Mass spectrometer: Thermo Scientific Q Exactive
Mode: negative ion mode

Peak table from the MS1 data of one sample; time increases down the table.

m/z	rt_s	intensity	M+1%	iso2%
119.076	636	2.6e5	-	-
78.981	636	1.2e5	-	-
105.955	636	1.6e5	-	-
119.077	637	2.6e5	-	-
186.965	637	5.5e4	-	-
325.184	637	6.9e4	-	-
96.999	638	2.6e5	-	-
96.961	638	4.7e5	-	-
135.045	638	1.0e5	-	-
78.936	639	1.3e5	-	-
140.963	639	7.2e4	-	-
148.906	640	1.1e5	-	-
684.831	640	5.8e4	-	-
178.940	640	4.7e4	-	-
118.993	640	2.5e5	-	-
158.925	640	1.8e5	-	-
198.983	641	8.3e4	-	-
80.963	642	1.5e5	-	-
96.958	643	8.1e4	-	-
138.980	643	6.3e4	-	-
468.955	643	1.4e5	-	-
311.169	643	7.6e4	-	-
135.045	644	1.0e5	-	-
402.011	644	5.2e4	-	-
136.863	644	4.6e4	-	-
196.950	644	1.3e5	-	-
119.017	645	4.4e5	-	-
78.981	645	1.3e5	-	-
122.025	645	7.0e4	-	-
119.076	646	2.4e5	-	-
195.033	646	4.7e4	-	-
97.000	647	3.0e5	-	-
488.877	647	3.8e5	-	-
78.981	647	1.2e5	-	-
148.906	647	1.1e5	-	-
414.846	647	9.4e4	-	-
126.905	648	3.2e5	-	-
96.938	648	1.5e5	-	-
191.108	648	4.7e4	-	-
610.799	648	1.6e5	-	-
294.927	648	7.2e4	-	-
586.854	649	1.7e5	-	-
135.045	649	1.1e5	-	-
608.836	649	1.1e5	-	-
644.907	649	6.6e4	-	-
512.822	650	1.9e5	-	-
510.858	650	1.7e5	-	-
96.983	650	4.8e4	-	-
412.882	650	2.8e5	-	-
96.981	650	8.3e4	-	-
432.856	650	8.2e4	-	-
278.949	650	6.1e4	-	-
136.863	650	5.5e4	-	-
148.906	651	1.1e5	-	-
122.025	651	7.5e4	-	-
706.813	651	5.5e4	-	-
197.895	651	1.3e5	-	-
182.989	651	5.1e4	-	-
352.890	652	8.0e4	-	-
141.071	653	6.5e4	-	-
194.937	653	1.5e5	-	-
135.045	653	1.1e5	-	-
148.906	653	1.1e5	-	-
178.884	653	5.3e4	-	-
140.964	654	6.4e4	-	-
119.017	655	4.4e5	-	-
194.900	655	6.6e4	-	-
148.906	656	1.2e5	-	-
118.993	657	2.3e5	-	-
78.936	657	1.0e5	-	-
105.955	658	1.9e5	-	-
334.879	659	1.7e5	-	-
122.025	659	7.1e4	-	-
97.000	659	4.0e5	-	-
135.045	659	9.7e4	-	-
148.906	660	1.3e5	-	-
96.939	661	5.0e5	-	-
387.117	661	5.9e4	-	-
122.025	661	8.9e4	-	-
236.903	661	7.0e4	-	-
119.077	662	2.3e5	-	-
106.024	662	4.8e4	-	-
442.017	663	6.7e4	-	-
148.906	664	1.3e5	-	-
135.045	664	1.2e5	-	-
96.939	665	5.0e5	-	-
78.936	665	8.3e4	-	-
118.993	666	2.5e5	-	-
119.017	666	4.8e5	-	-
402.995	666	1.3e5	-	-
148.906	667	1.3e5	-	-
97.000	669	4.3e5	-	-
119.076	669	2.4e5	-	-
105.955	669	2.2e5	-	-
122.025	669	6.6e4	-	-
240.977	670	1.2e5	-	-
97.001	670	3.1e5	-	-
96.939	671	4.2e5	-	-
118.993	671	2.5e5	-	-
182.989	671	4.8e4	-	-
